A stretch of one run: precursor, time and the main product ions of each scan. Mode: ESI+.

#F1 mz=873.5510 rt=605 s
{"peaks": [[615.5275, 63], [614.5217, 192], [613.5209, 469], [359.1651, 64], [331.1770, 63], [328.2863, 98], [327.2890, 211], [271.2643, 62], [203.1806, 105], [184.0736, 1000], [149.1339, 81], [125.0003, 185], [119.0865, 85], [79.0553, 113]]}

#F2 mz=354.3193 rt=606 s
{"peaks": [[354.3181, 334], [352.3297, 138], [337.1762, 138], [332.3016, 135], [331.3031, 895], [313.2873, 240], [265.2682, 202], [264.2649, 478], [264.2173, 152], [230.1385, 238], [184.0761, 1000], [149.0989, 147], [95.0183, 138], [86.0959, 152]]}

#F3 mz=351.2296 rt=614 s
{"peaks": [[351.2306, 1000], [349.2040, 76], [331.2961, 241], [264.2722, 390], [230.1503, 68], [194.0343, 87], [185.0750, 117], [184.0746, 720], [151.0049, 72], [125.0023, 95], [118.0760, 105], [113.0793, 125], [109.1005, 85], [75.0273, 70]]}

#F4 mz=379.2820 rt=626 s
{"peaks": [[379.2824, 1000], [377.1552, 65], [364.1857, 52], [359.2919, 41], [338.1789, 64], [337.1685, 58], [294.1298, 55], [291.1613, 44], [245.1588, 51], [213.1658, 45], [150.0582, 40], [137.0451, 44], [121.0602, 57], [119.0863, 55]]}

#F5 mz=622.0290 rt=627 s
{"peaks": [[622.0308, 1000], [620.3864, 49], [540.0056, 207], [373.9581, 42], [331.9607, 53], [329.9624, 41], [274.9337, 72], [267.9409, 41], [246.9212, 79], [243.9370, 87], [212.9212, 49], [184.0748, 90], [183.9523, 44], [95.0838, 59]]}

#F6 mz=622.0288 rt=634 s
{"peaks": [[622.0287, 1000], [619.4009, 45], [558.0134, 57], [540.0009, 82], [475.9837, 44], [455.9827, 58], [393.9703, 84], [289.9475, 48], [251.1457, 51], [248.9151, 53], [247.9317, 46], [245.9324, 50], [203.1753, 47], [184.0737, 108]]}

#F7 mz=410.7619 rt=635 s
{"peaks": [[363.2126, 93], [362.2082, 98], [355.2111, 361], [339.2194, 106], [339.1795, 93], [338.2045, 253], [337.2054, 1000], [319.1955, 74], [313.2247, 75], [184.0719, 184], [163.0164, 164], [124.9973, 74], [119.0231, 82], [86.0972, 139]]}

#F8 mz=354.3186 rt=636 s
{"peaks": [[354.3163, 432], [333.3119, 157], [332.3152, 230], [331.3006, 365], [264.2620, 175], [184.0735, 1000], [177.0402, 130], [149.1021, 130], [131.0899, 172], [125.0061, 139], [118.0741, 148], [117.0737, 160], [93.0394, 160], [75.0257, 169]]}

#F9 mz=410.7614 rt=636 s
{"peaks": [[410.7656, 130], [355.2174, 105], [338.2060, 177], [337.2057, 1000], [320.1952, 96], [319.2001, 255], [198.9679, 72], [184.0754, 62], [163.0158, 103], [153.0211, 81], [149.1327, 51], [137.1276, 54], [124.9999, 85], [95.0213, 77]]}

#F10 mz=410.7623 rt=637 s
{"peaks": [[355.2169, 132], [341.1955, 68], [338.2035, 246], [337.2059, 1000], [320.2043, 63], [319.1943, 264], [271.1460, 54], [229.1480, 48], [184.0722, 108], [163.0154, 53], [162.9482, 80], [161.0586, 51], [137.1006, 50], [136.9272, 50]]}

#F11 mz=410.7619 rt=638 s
{"peaks": [[410.7601, 93], [355.2140, 182], [338.2092, 151], [337.2050, 1000], [320.1963, 139], [319.1974, 178], [221.0869, 54], [184.0742, 122], [181.0269, 69], [163.0172, 112], [153.1015, 51], [125.0003, 56], [86.0976, 163], [83.0869, 54]]}

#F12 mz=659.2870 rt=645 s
{"peaks": [[659.2875, 1000], [632.9274, 40], [577.2455, 43], [495.2698, 43], [426.3128, 44], [415.1872, 67], [302.1540, 53], [247.8158, 62], [188.1051, 44], [184.0757, 178], [147.1040, 124], [143.1066, 44], [133.0852, 45], [109.0787, 47]]}

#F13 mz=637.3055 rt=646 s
{"peaks": [[637.3069, 1000], [583.2510, 39], [582.2495, 151], [581.2421, 517], [526.1860, 53], [525.1813, 356], [469.1152, 64], [394.0862, 60], [393.0850, 295], [337.0228, 361], [228.0520, 39], [184.0743, 132], [148.1206, 44], [147.1183, 76]]}

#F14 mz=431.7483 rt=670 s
{"peaks": [[419.2567, 339], [382.1779, 471], [211.0317, 260], [190.9984, 227], [185.0239, 302], [184.0745, 1000], [174.9894, 346], [170.9974, 253], [166.9933, 325], [165.0222, 279], [163.0145, 552], [157.0162, 255], [125.0000, 372], [86.0971, 823]]}

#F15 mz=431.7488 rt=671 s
{"peaks": [[419.2498, 226], [383.1773, 382], [350.6761, 127], [227.0415, 149], [201.0030, 197], [194.9715, 143], [193.0308, 127], [184.0760, 1000], [178.9974, 151], [174.9894, 259], [170.9955, 301], [163.0177, 560], [124.9998, 567], [86.0969, 409]]}

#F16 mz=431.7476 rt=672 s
{"peaks": [[419.2545, 449], [384.1746, 247], [382.1666, 510], [223.0309, 280], [211.0262, 235], [191.0334, 323], [189.0073, 326], [184.0738, 1000], [167.0140, 230], [164.9930, 230], [163.0153, 793], [156.9945, 232], [125.0009, 833], [86.0970, 619]]}

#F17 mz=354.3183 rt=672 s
{"peaks": [[354.3183, 233], [349.3223, 229], [331.3057, 1000], [313.2981, 412], [209.1883, 183], [205.9799, 176], [143.0531, 191], [131.0805, 156], [129.0708, 172], [117.0715, 164], [99.0630, 389], [89.0411, 225], [77.0053, 561], [75.0264, 382]]}

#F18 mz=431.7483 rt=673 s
{"peaks": [[419.2556, 249], [383.1690, 373], [382.1619, 353], [277.0730, 229], [250.0448, 221], [241.0274, 238], [199.0095, 312], [184.0744, 1000], [179.0181, 241], [168.9991, 244], [163.0155, 633], [157.0098, 221], [125.0003, 868], [86.0992, 854]]}

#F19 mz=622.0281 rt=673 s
{"peaks": [[622.0285, 1000], [558.0154, 53], [540.0034, 132], [478.3282, 33], [394.0348, 29], [311.9588, 44], [291.9274, 39], [269.9377, 61], [265.2565, 29], [247.9294, 31], [212.9183, 34], [204.9744, 36], [184.0747, 101], [109.1038, 43]]}

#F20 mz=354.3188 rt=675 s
{"peaks": [[354.3227, 377], [349.3166, 227], [332.3101, 155], [331.3041, 1000], [314.2889, 103], [313.2945, 305], [184.0714, 101], [157.1063, 109], [147.0785, 98], [131.0896, 191], [129.0731, 103], [117.0732, 181], [113.0772, 103], [77.0052, 114]]}

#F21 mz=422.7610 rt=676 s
{"peaks": [[422.7548, 190], [421.2502, 99], [385.2092, 238], [371.1886, 91], [368.1985, 422], [367.1966, 1000], [337.1713, 118], [331.2135, 95], [211.0278, 95], [184.0741, 109], [181.0240, 136], [177.0270, 87], [151.0168, 120], [86.0959, 126]]}

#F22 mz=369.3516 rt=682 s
{"peaks": [[369.3507, 1000], [273.2616, 54], [219.2110, 58], [175.1489, 155], [161.1333, 278], [149.1333, 77], [147.1179, 333], [135.1179, 149], [133.1007, 95], [123.1172, 75], [109.1025, 135], [95.0874, 87], [83.0870, 83], [81.0705, 60]]}

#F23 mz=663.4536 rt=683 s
{"peaks": [[663.4523, 1000], [608.3997, 246], [607.3900, 439], [552.3334, 124], [551.3305, 212], [497.2726, 72], [496.2729, 244], [495.2665, 841], [440.2154, 99], [439.2005, 265], [383.1380, 342], [328.0811, 69], [327.0768, 392], [184.0746, 147]]}

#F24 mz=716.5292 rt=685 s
{"peaks": [[714.5684, 41], [577.5137, 69], [576.5083, 287], [575.5053, 407], [185.0776, 52], [184.0737, 1000], [166.0624, 36], [86.0986, 71]]}

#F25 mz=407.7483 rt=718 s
{"peaks": [[337.1702, 593], [335.1516, 375], [334.1700, 498], [258.0056, 362], [241.0528, 292], [239.0595, 395], [199.0003, 428], [191.0366, 329], [189.0084, 333], [184.0725, 1000], [181.0256, 420], [163.0134, 337], [86.0973, 835], [81.0720, 304]]}

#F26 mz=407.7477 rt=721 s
{"peaks": [[339.1658, 317], [338.1644, 274], [337.1683, 766], [334.1688, 250], [227.0516, 229], [199.0294, 293], [199.0056, 255], [184.0744, 1000], [174.9939, 349], [164.0192, 285], [163.0158, 936], [124.9995, 745], [95.0864, 234], [86.0956, 511]]}

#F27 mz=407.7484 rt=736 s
{"peaks": [[407.7482, 389], [339.1638, 365], [337.1678, 991], [225.0412, 237], [203.0222, 273], [185.0118, 285], [184.0734, 1000], [181.0270, 233], [174.9916, 341], [170.9933, 235], [163.0144, 448], [143.0048, 185], [125.0015, 213], [86.0962, 508]]}

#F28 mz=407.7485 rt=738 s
{"peaks": [[407.7464, 208], [339.1658, 289], [338.1641, 167], [337.1696, 1000], [264.2703, 181], [225.0409, 147], [189.0084, 174], [185.0132, 142], [184.0761, 500], [174.9904, 141], [163.0167, 170], [136.9896, 130], [86.0983, 446], [85.1020, 230]]}

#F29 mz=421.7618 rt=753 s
{"peaks": [[421.7645, 382], [339.1628, 246], [338.1758, 184], [337.1674, 1000], [335.1556, 187], [190.9983, 142], [189.0071, 335], [184.9915, 159], [184.0705, 276], [180.9236, 134], [165.0192, 139], [163.0136, 287], [125.0010, 134], [86.0974, 323]]}

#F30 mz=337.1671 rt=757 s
{"peaks": [[333.1373, 565], [321.3365, 522], [321.2997, 406], [225.2214, 478], [213.0397, 449], [170.9991, 768], [159.0187, 739], [156.1386, 377], [154.9817, 478], [140.9894, 507], [139.1194, 638], [100.0765, 420], [85.1038, 536], [81.0695, 1000]]}

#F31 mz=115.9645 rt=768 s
{"peaks": [[115.9661, 1000], [92.9483, 202]]}

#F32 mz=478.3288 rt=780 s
{"peaks": [[478.3273, 1000], [476.3190, 226], [459.3958, 256], [431.2766, 256], [421.2260, 256], [333.2757, 241], [329.9818, 278], [302.1722, 278], [274.1424, 338], [227.0056, 211], [178.0724, 399], [174.9938, 233], [171.0278, 278], [86.0995, 346]]}

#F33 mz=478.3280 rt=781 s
{"peaks": [[478.3265, 1000], [475.9937, 142], [474.4718, 138], [473.7320, 191], [427.7877, 200], [373.9207, 204], [337.2805, 142], [288.7992, 133], [241.1152, 284], [221.1094, 156], [197.0801, 129], [194.0455, 200], [163.0160, 133], [86.0893, 142]]}

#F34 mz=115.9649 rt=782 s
{"peaks": [[115.9655, 1000], [92.9508, 159]]}

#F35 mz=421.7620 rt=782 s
{"peaks": [[421.7625, 511], [339.1645, 906], [338.1684, 648], [337.1674, 887], [191.0052, 393], [185.0093, 393], [184.0731, 1000], [181.0268, 431], [174.9895, 581], [170.9940, 366], [163.0166, 482], [153.0220, 438], [125.0031, 422], [86.0973, 940]]}

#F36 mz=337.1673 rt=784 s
{"peaks": [[337.1701, 1000], [304.3336, 531], [277.1831, 812], [276.8750, 688], [268.2787, 562], [265.0745, 672], [219.8693, 594], [211.0078, 547], [203.0271, 719], [185.0179, 797], [156.1365, 703], [97.1036, 594], [85.0997, 562], [83.0497, 578]]}

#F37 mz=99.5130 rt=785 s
{"peaks": [[98.0053, 307], [97.9566, 73], [97.0107, 1000], [94.0026, 132], [90.8816, 146], [89.0017, 102], [88.0050, 849], [83.9987, 68], [79.9986, 110], [78.9995, 273]]}

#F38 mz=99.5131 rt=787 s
{"peaks": [[98.0096, 226], [97.0102, 1000], [93.0027, 63], [89.0028, 110], [88.1051, 83], [88.0048, 708], [83.9961, 60], [79.0003, 412]]}

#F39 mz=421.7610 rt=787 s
{"peaks": [[421.7656, 336], [363.1906, 255], [337.1680, 840], [267.0906, 377], [211.0241, 223], [189.0071, 458], [185.0097, 359], [184.0744, 1000], [181.0284, 218], [170.9993, 223], [168.9789, 226], [163.0172, 215], [125.0002, 550], [86.0971, 729]]}

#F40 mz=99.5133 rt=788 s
{"peaks": [[98.0079, 289], [97.0107, 1000], [93.0036, 65], [89.0016, 87], [88.0047, 843], [79.9987, 113], [78.9999, 300]]}

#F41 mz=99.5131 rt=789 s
{"peaks": [[98.0085, 265], [97.0103, 1000], [89.0029, 133], [88.0046, 308], [84.9965, 38], [79.0322, 40], [78.9997, 139]]}

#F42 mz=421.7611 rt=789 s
{"peaks": [[421.7621, 228], [363.1866, 234], [339.1592, 384], [337.1674, 1000], [211.0278, 297], [191.0006, 246], [189.0073, 287], [184.0754, 985], [181.0260, 277], [170.9956, 234], [163.0155, 569], [140.9872, 271], [125.0018, 236], [86.0977, 959]]}

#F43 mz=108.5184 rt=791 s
{"peaks": [[106.0147, 1000], [100.0070, 102], [98.0140, 818], [97.0125, 761], [89.9504, 193], [88.0065, 545], [85.0112, 290], [74.9969, 250]]}

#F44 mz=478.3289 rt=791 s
{"peaks": [[478.3242, 1000], [476.4182, 173], [473.1579, 210], [461.1831, 210], [440.2308, 284], [381.1136, 165], [341.7434, 165], [303.1256, 169], [290.1419, 177], [263.2300, 160], [261.1134, 160], [163.0184, 247], [123.0440, 243], [85.1016, 239]]}

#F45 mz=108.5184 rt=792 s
{"peaks": [[107.0133, 193], [106.0159, 1000], [105.0208, 226], [100.0129, 118], [98.9523, 123], [98.0146, 750], [97.0106, 858], [96.0134, 269], [93.0175, 198], [88.0048, 684], [87.0069, 132], [85.0049, 189], [79.0004, 358]]}

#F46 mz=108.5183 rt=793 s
{"peaks": [[107.0167, 125], [106.0152, 270], [98.9547, 74], [98.0141, 1000], [97.9496, 89], [97.0107, 608], [94.0127, 297], [89.0062, 131], [88.0055, 223], [78.9976, 86], [75.9426, 95]]}

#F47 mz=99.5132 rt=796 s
{"peaks": [[98.0074, 257], [97.0104, 1000], [89.0021, 148], [88.0052, 545], [79.9977, 59], [78.9995, 85]]}

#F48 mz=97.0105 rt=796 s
{"peaks": [[97.0099, 1000], [94.0121, 95], [88.0062, 987], [79.0010, 321]]}

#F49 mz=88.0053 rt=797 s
{"peaks": [[88.0051, 692], [85.0059, 615], [83.9932, 1000], [75.0011, 738]]}

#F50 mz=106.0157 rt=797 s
{"peaks": [[98.0078, 1000], [90.0000, 67], [89.0033, 398], [84.9955, 112], [79.9973, 179], [76.9335, 102]]}

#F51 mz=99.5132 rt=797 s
{"peaks": [[98.0080, 371], [97.0105, 1000], [89.0029, 133], [88.0054, 669], [79.9976, 47], [79.0002, 180]]}

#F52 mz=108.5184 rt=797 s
{"peaks": [[106.9869, 76], [106.0162, 189], [100.0167, 100], [98.0128, 445], [97.0104, 1000], [96.0091, 74], [95.0021, 100], [94.0108, 87], [93.0011, 71], [89.0024, 281], [88.0047, 613], [87.0056, 234], [85.0089, 84], [79.0011, 203]]}

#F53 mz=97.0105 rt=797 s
{"peaks": [[97.0106, 1000], [88.9933, 44], [88.0063, 766], [85.0075, 44], [83.9977, 67], [79.0000, 351]]}

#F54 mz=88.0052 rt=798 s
{"peaks": [[88.0034, 1000], [79.0007, 519], [78.9287, 96]]}

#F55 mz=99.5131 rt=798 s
{"peaks": [[98.0078, 405], [97.0101, 1000], [89.0030, 233], [88.0049, 593], [83.9989, 37], [79.9985, 72], [79.0004, 213]]}

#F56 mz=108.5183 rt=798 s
{"peaks": [[106.0177, 237], [106.0033, 173], [98.0139, 1000], [97.0108, 169], [95.0024, 162], [94.0125, 133], [90.9801, 115], [88.0048, 647], [87.0038, 342], [85.0088, 295], [83.9976, 144], [81.0756, 94], [80.9419, 104], [77.9984, 119]]}

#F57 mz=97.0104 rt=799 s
{"peaks": [[97.0104, 1000], [88.0031, 479], [80.8910, 41], [78.9980, 79]]}

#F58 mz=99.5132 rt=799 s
{"peaks": [[98.0092, 271], [97.0102, 1000], [93.0033, 32], [89.0025, 131], [88.0048, 698], [87.0040, 46], [79.9987, 54], [78.9998, 138]]}

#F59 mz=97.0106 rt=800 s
{"peaks": [[97.0112, 548], [88.0050, 1000], [86.9883, 246]]}

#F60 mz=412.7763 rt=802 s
{"peaks": [[412.7773, 197], [380.2721, 190], [371.7634, 130], [371.2657, 223], [364.2229, 111], [363.2231, 220], [345.2117, 561], [338.2089, 404], [337.2047, 1000], [320.2002, 139], [319.1950, 592], [163.0163, 274], [125.0024, 131], [86.0969, 120]]}

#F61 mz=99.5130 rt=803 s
{"peaks": [[98.0084, 392], [97.0105, 1000], [96.0105, 299], [89.0029, 84], [88.0056, 835], [87.0498, 37], [87.0052, 757], [83.9969, 53], [83.0747, 44], [79.9985, 84], [79.0181, 42], [79.0002, 120], [78.0001, 129]]}

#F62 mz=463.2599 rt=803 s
{"peaks": [[353.0180, 238], [341.3074, 175], [335.0056, 608], [321.1250, 175], [316.9969, 1000], [298.9883, 281], [280.9777, 231], [256.9720, 229], [228.9820, 220], [212.9543, 184], [210.9659, 256], [154.9410, 359], [136.9312, 829], [118.9220, 249]]}

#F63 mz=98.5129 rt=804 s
{"peaks": [[97.0101, 801], [96.0105, 744], [95.0126, 74], [89.0022, 39], [88.8830, 61], [88.0041, 344], [87.0058, 1000], [86.0065, 34], [83.9986, 73], [82.9983, 47], [79.0002, 132], [78.0001, 246], [77.0017, 34]]}

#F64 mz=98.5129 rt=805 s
{"peaks": [[97.0109, 453], [96.1281, 44], [96.0098, 1000], [88.0064, 131], [87.0056, 817], [86.0062, 34], [80.0006, 34], [79.0026, 54], [78.0013, 113]]}

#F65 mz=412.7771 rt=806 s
{"peaks": [[412.7774, 225], [380.2681, 182], [371.7639, 103], [371.2628, 287], [363.2227, 271], [355.2151, 144], [346.2211, 93], [345.2134, 389], [341.2384, 92], [339.2168, 119], [338.2116, 208], [337.2050, 1000], [319.1923, 348], [162.9489, 105]]}

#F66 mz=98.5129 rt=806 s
{"peaks": [[97.0103, 262], [96.0103, 803], [89.0015, 36], [88.0060, 156], [87.0050, 1000], [86.0061, 47], [82.9969, 64], [79.0216, 32], [78.0005, 116]]}

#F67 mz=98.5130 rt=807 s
{"peaks": [[97.0103, 202], [96.0101, 1000], [88.0061, 139], [87.0052, 939], [77.9986, 146]]}

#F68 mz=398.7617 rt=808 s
{"peaks": [[398.7587, 131], [388.7513, 66], [379.7447, 87], [379.2535, 115], [355.2104, 91], [341.1974, 66], [338.2068, 75], [337.2051, 1000], [321.2034, 60], [319.1945, 261], [313.1983, 61], [184.0705, 64], [163.0146, 80], [124.9993, 107]]}

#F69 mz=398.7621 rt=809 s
{"peaks": [[398.7578, 90], [388.2535, 249], [379.7628, 100], [379.2528, 227], [371.2528, 115], [370.2434, 131], [339.2212, 100], [338.2164, 185], [337.2059, 1000], [331.2362, 79], [331.2146, 93], [319.1933, 527], [163.0135, 134], [86.0958, 124]]}

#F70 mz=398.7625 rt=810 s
{"peaks": [[388.7573, 82], [379.2527, 123], [356.2218, 101], [355.2181, 142], [347.9864, 83], [338.2157, 152], [337.2041, 1000], [319.1949, 358], [266.9109, 127], [261.8163, 83], [184.0755, 236], [181.0255, 76], [166.0697, 73], [86.0980, 85]]}

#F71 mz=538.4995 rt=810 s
{"peaks": [[507.4992, 1000], [505.5968, 278], [498.4902, 708], [498.2064, 230], [473.1599, 209], [454.9346, 300], [451.4990, 252], [402.1806, 213], [368.7767, 222], [364.8095, 217], [358.8995, 261], [304.2639, 200], [264.2681, 257], [128.9873, 209]]}

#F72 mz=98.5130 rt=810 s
{"peaks": [[97.0104, 139], [96.0100, 887], [88.0045, 38], [87.0048, 1000], [77.9998, 233]]}

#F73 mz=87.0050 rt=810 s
{"peaks": [[87.0049, 773], [84.9591, 795], [84.0172, 1000], [80.0139, 818], [77.9997, 1000], [76.9983, 864]]}

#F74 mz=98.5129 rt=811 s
{"peaks": [[97.0109, 65], [96.0103, 689], [87.0049, 1000], [86.0074, 36], [82.9993, 31], [78.0000, 134]]}

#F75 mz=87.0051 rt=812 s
{"peaks": [[87.0047, 1000], [85.0109, 107], [84.0055, 196], [83.0001, 222], [77.0032, 307], [75.0082, 196]]}

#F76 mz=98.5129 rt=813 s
{"peaks": [[97.0111, 141], [96.0102, 927], [88.0059, 49], [87.0050, 1000], [86.0069, 38], [82.9967, 34], [77.9995, 132]]}

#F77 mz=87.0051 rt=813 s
{"peaks": [[87.0047, 1000], [84.0143, 593], [82.9805, 269], [77.0013, 284]]}

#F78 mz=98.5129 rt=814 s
{"peaks": [[97.0118, 68], [96.0102, 847], [95.0123, 44], [88.0050, 40], [87.0051, 1000], [82.9975, 49], [77.9994, 154]]}

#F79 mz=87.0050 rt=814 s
{"peaks": [[87.0053, 1000], [84.0172, 139], [82.9970, 38], [81.9995, 284], [77.0020, 379], [75.0121, 139]]}

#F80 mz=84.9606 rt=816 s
{"peaks": [[84.9605, 1000], [84.9376, 92]]}

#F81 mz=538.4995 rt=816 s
{"peaks": [[510.0084, 285], [507.4983, 1000], [498.7089, 150], [498.4911, 810], [484.9276, 125], [475.1082, 282], [474.9418, 132], [473.0880, 145], [451.4852, 188], [446.2712, 125], [424.8383, 177], [368.1024, 130], [302.8194, 162], [230.8867, 188]]}

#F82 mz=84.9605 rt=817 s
{"peaks": [[84.9609, 1000]]}

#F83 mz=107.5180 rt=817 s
{"peaks": [[98.0166, 157], [97.9571, 84], [97.0108, 95], [96.0107, 304], [95.0117, 358], [93.0203, 116], [88.0238, 62], [87.0049, 286], [86.0075, 1000], [85.0074, 126], [84.9578, 65], [79.9428, 145], [78.0001, 156], [77.0043, 126]]}

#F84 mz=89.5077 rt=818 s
{"peaks": [[88.0056, 33], [87.0051, 1000], [86.0070, 43], [82.9974, 47], [77.9997, 202]]}

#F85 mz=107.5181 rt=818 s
{"peaks": [[99.9485, 125], [97.9517, 110], [96.0095, 404], [95.0126, 666], [93.0232, 114], [88.9323, 191], [87.0052, 280], [86.9003, 92], [86.0083, 1000], [84.0130, 92], [83.9328, 78], [82.0002, 92], [77.9997, 222], [77.0026, 123]]}

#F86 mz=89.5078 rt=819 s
{"peaks": [[87.0051, 1000], [86.0073, 32], [82.9980, 63], [77.9999, 197]]}

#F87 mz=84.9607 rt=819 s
{"peaks": [[84.9597, 1000], [76.5140, 114]]}

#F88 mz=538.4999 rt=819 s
{"peaks": [[507.9977, 494], [507.4976, 1000], [498.7061, 206], [498.4920, 652], [489.4877, 352], [482.7761, 206], [465.3355, 206], [435.8334, 225], [422.0709, 206], [388.8492, 213], [317.8542, 194], [282.8846, 194], [274.8310, 209], [133.1004, 194]]}

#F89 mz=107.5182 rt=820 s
{"peaks": [[102.0282, 123], [100.9916, 156], [99.0152, 95], [96.9964, 77], [95.0122, 491], [93.0202, 162], [89.9652, 97], [88.9323, 154], [87.0056, 525], [86.0070, 1000], [84.0163, 79], [82.9957, 146], [77.9996, 176], [77.0016, 378]]}

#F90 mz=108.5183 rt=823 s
{"peaks": [[105.0157, 52], [96.0103, 481], [95.0127, 74], [87.0051, 1000], [86.0073, 67], [77.9997, 128]]}

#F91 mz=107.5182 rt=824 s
{"peaks": [[106.0112, 232], [95.0123, 740], [93.0217, 1000], [90.9540, 138], [90.9040, 149], [89.9640, 321], [88.9325, 448], [87.0068, 552], [86.0068, 442], [84.0137, 232], [82.9797, 160], [81.9367, 144], [75.0113, 210]]}

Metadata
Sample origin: Mus musculus
Mass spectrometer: maXis 4G
Preparation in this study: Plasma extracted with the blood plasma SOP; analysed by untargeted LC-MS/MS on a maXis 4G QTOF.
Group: specific-pathogen-free mouse
Study: Nobel twin study blood plasma
Accession: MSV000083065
